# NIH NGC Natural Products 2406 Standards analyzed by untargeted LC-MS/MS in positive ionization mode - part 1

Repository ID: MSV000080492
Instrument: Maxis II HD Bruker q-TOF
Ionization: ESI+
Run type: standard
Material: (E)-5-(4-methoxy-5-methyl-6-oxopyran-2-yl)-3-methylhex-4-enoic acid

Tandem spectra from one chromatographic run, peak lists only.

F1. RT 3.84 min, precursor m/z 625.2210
215.0810;2.2,
273.0946;2.3,
319.0901;3.0,
319.1369;19.2,
322.1142;2.3,
419.4691;2.2,
502.2009;2.9,
506.1533;3.1,
515.1450;2.5,
516.1432;2.3,
518.3244;2.2,
526.1566;2.9,
529.1845;2.3,
531.1550;3.2,
535.1480;2.4,
540.1760;2.2,
545.1821;3.4,
547.2111;2.4,
549.1700;3.3,
550.1785;2.9,
557.1814;3.3,
559.1562;3.6,
560.1989;3.5,
561.1930;5.4,
575.1949;2.8,
576.1935;4.7,
589.2028;11.8,
592.2123;6.2,
592.7276;2.3,
593.2034;2.8,
606.5735;2.7,
607.1456;5.1,
607.2126;100.0,
608.2164;45.9,
609.2244;7.3,
625.2278;5.3

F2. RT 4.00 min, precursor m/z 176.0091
76.9729;7.3,
86.0042;48.3,
89.0066;6.1,
95.0093;100.0,
100.9963;3.5,
104.0128;27.9,
106.9994;14.5,
113.0223;10.0,
116.0085;14.4,
146.0081;5.7

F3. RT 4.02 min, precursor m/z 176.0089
76.9973;9.0,
86.0042;58.2,
87.0026;27.2,
95.0094;100.0,
95.9959;9.2,
104.0131;32.9,
104.1273;13.8,
115.9254;5.6,
116.0057;40.2,
119.1145;3.5,
125.0115;8.3,
125.0511;3.5,
138.9763;6.1,
146.0066;7.4

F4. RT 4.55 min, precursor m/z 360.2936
79.0198;100.0,
81.0664;3.5,
83.0780;8.0,
91.0525;6.0,
93.0678;7.3,
97.0622;4.3,
111.0790;9.5,
111.1166;4.0,
114.0841;5.3,
128.1066;7.4,
135.1139;10.1,
139.1131;6.8,
142.1200;10.5,
149.1321;11.1,
151.1474;5.0,
153.1248;5.3,
161.9358;3.4,
163.1465;6.1,
177.1641;4.6,
184.1701;4.3,
206.1917;4.8,
212.1941;8.4,
240.2314;3.7,
247.2445;10.3,
265.2505;34.8,
276.7781;8.8,
282.2741;86.4,
283.2757;9.7

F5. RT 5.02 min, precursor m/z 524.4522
89.0597;64.6,
95.0849;20.8,
113.1373;16.6,
133.0793;16.0,
135.1007;11.9,
145.1165;13.3,
151.0921;16.3,
188.9246;10.3,
195.1198;50.4,
199.2029;9.1,
220.1081;25.7,
243.2256;9.3,
244.2358;14.9,
277.2315;29.6,
331.2823;8.4,
349.2964;100.0,
349.9468;14.1,
350.3021;21.0,
351.3065;11.7,
421.3586;22.7,
439.7022;18.8,
507.4291;11.3,
522.1650;8.1,
524.4501;68.0

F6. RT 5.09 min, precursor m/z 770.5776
93.0683;14.2,
94.0609;8.4,
96.0907;9.6,
97.0974;14.3,
98.0599;9.7,
106.0620;7.8,
107.0884;7.9,
109.0616;7.3,
117.0703;15.1,
119.0833;19.8,
131.0828;10.0,
135.1193;8.1,
145.0995;8.0,
155.1448;8.3,
159.1143;9.3,
245.2214;9.7,
247.2445;7.5,
262.2524;9.7,
263.2355;9.4,
274.2542;18.4,
275.2342;18.8,
280.2614;92.5,
281.2669;26.5,
282.2732;9.6,
292.2620;31.5,
293.2649;11.0,
310.2729;12.8,
378.2913;8.9,
536.4866;8.4,
542.4926;15.3,
554.4957;48.2,
555.4973;16.6,
572.5043;100.0,
573.5024;54.2,
574.5143;12.3,
590.5106;64.4

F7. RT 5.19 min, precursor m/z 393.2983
107.0746;6.4,
118.0730;6.2,
119.0871;6.4,
132.9440;3.7,
150.0293;4.3,
169.9182;11.2,
199.1493;9.0,
393.2979;100.0

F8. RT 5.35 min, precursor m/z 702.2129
73.0310;10.0,
73.0464;20.6,
91.0572;40.9,
149.0456;6.1,
167.0549;20.1,
168.0635;7.3,
207.0346;5.9,
223.0626;47.3,
224.0700;5.6,
225.0416;78.5,
227.0548;7.4,
266.9997;11.2,
281.0509;24.8,
282.0448;7.1,
283.0302;14.9,
285.0109;50.5,
286.0136;11.9,
287.0073;6.3,
297.0821;14.6,
299.0633;100.0,
300.0680;21.8,
341.0213;10.8,
355.0727;90.9,
356.0698;18.5,
357.0700;6.4,
359.0287;53.7,
360.0377;5.8,
371.0996;48.0,
372.1015;16.1,
373.0814;9.5,
429.0893;49.0,
430.0891;9.6,
445.1237;17.2,
446.1260;9.1,
447.1192;5.5,
504.1056;7.0

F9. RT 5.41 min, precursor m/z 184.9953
78.0138;23.1,
89.9066;8.5,
100.9635;3.7,
120.9230;9.9,
121.9325;4.5,
122.9385;6.6,
123.9484;5.1,
124.9191;5.6,
124.9919;7.6,
128.9661;5.5,
133.9063;4.4,
135.9116;7.5,
136.9197;16.9,
137.9273;32.7,
138.9308;6.8,
140.9023;11.5,
141.9183;7.5,
147.9215;6.0,
152.9477;6.1,
153.9584;100.0,
154.9931;16.3,
155.9534;28.3,
156.9482;34.0,
163.9465;3.9,
166.9369;12.0,
168.9372;9.2,
182.9460;4.7

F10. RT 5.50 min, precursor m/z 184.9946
77.9964;7.0,
78.0151;13.5,
93.9433;6.9,
119.9031;10.8,
120.9146;7.6,
124.9927;13.8,
127.9737;7.3,
130.9199;11.0,
137.9291;28.0,
138.9325;7.6,
139.9272;10.9,
146.9141;12.6,
147.9191;9.5,
149.9332;14.0,
153.9589;100.0,
155.9548;12.5,
156.9443;36.4,
162.9445;7.5,
163.9567;17.2,
165.9518;10.7,
166.9292;5.4,
172.9537;10.1,
176.9425;22.2,
180.9285;11.1

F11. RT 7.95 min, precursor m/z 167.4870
73.1066;13.3,
77.0080;13.6,
80.0106;9.9,
83.9873;23.9,
87.0202;20.7,
90.9908;13.1,
91.9874;9.3,
92.9904;10.3,
95.9492;11.7,
99.0095;5.9,
100.0011;100.0,
100.9742;16.2,
101.9985;88.2,
102.9702;12.5,
102.9975;12.1,
104.9964;10.9,
105.9570;4.6,
108.0173;33.0,
109.0083;39.2,
110.0092;8.3,
111.0014;10.2,
120.9799;19.8,
125.9935;12.4,
138.9892;23.0,
155.9540;18.5

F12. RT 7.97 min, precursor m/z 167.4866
78.0131;41.3,
89.0147;16.9,
90.9978;18.5,
91.9842;49.3,
92.0002;21.0,
92.9898;12.6,
100.0001;98.6,
100.9928;52.5,
101.9992;82.9,
102.9682;18.3,
103.9729;12.3,
104.9086;9.6,
108.0187;100.0,
109.0029;43.0,
109.9947;14.6,
110.9932;18.8,
112.0044;33.3,
112.9582;13.5,
119.0005;7.5,
120.9823;15.8,
129.1654;14.3,
134.9889;9.2,
136.9200;9.2,
138.0184;31.8,
138.9988;21.1,
151.9959;7.7,
156.9972;9.8,
165.9463;12.0

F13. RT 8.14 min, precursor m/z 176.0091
76.9972;3.6,
77.9887;4.1,
86.0036;51.0,
86.9913;13.8,
87.9968;6.8,
95.0089;100.0,
95.0413;3.7,
95.0927;5.2,
95.9985;8.7,
102.9526;3.8,
104.0138;21.9,
108.9950;3.0,
109.0268;5.9,
116.0052;41.3,
119.9187;4.9,
125.0096;14.7,
146.0078;3.5,
158.9765;2.5,
171.0267;4.0

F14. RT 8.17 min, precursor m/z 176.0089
76.9984;18.1,
77.9853;5.4,
86.0027;23.3,
86.9943;37.6,
87.9257;3.5,
94.9855;3.0,
95.0097;100.0,
95.0907;4.8,
95.1122;4.7,
96.0044;10.4,
97.9947;4.4,
103.1035;4.4,
103.9911;3.0,
104.0139;42.3,
107.0039;10.9,
107.9902;7.0,
108.9948;2.3,
116.0052;35.7,
116.9971;2.8,
118.9927;2.5,
119.9062;3.1,
120.9591;2.0,
125.0082;13.3,
130.0196;4.4,
146.0073;17.9,
159.9749;3.7

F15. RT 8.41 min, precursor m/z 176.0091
71.0235;6.1,
76.9993;26.1,
77.9594;5.5,
85.9842;10.5,
86.0032;68.9,
86.0620;6.8,
87.9988;6.5,
95.0085;100.0,
103.9895;3.1,
104.0138;40.7,
105.0136;5.7,
116.0038;42.9,
120.9592;5.3,
125.0097;20.8,
137.0044;6.5,
146.0060;8.4

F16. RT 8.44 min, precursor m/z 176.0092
74.9762;14.1,
76.9962;8.4,
77.9893;9.6,
86.0038;41.5,
86.9917;30.4,
87.1075;2.3,
87.9974;7.6,
89.0255;3.5,
95.0097;100.0,
95.8843;2.8,
104.0141;58.8,
107.0012;5.9,
116.0069;32.2,
117.0052;5.4,
118.0008;4.4,
118.9993;8.0,
125.0108;10.7,
146.0055;14.7
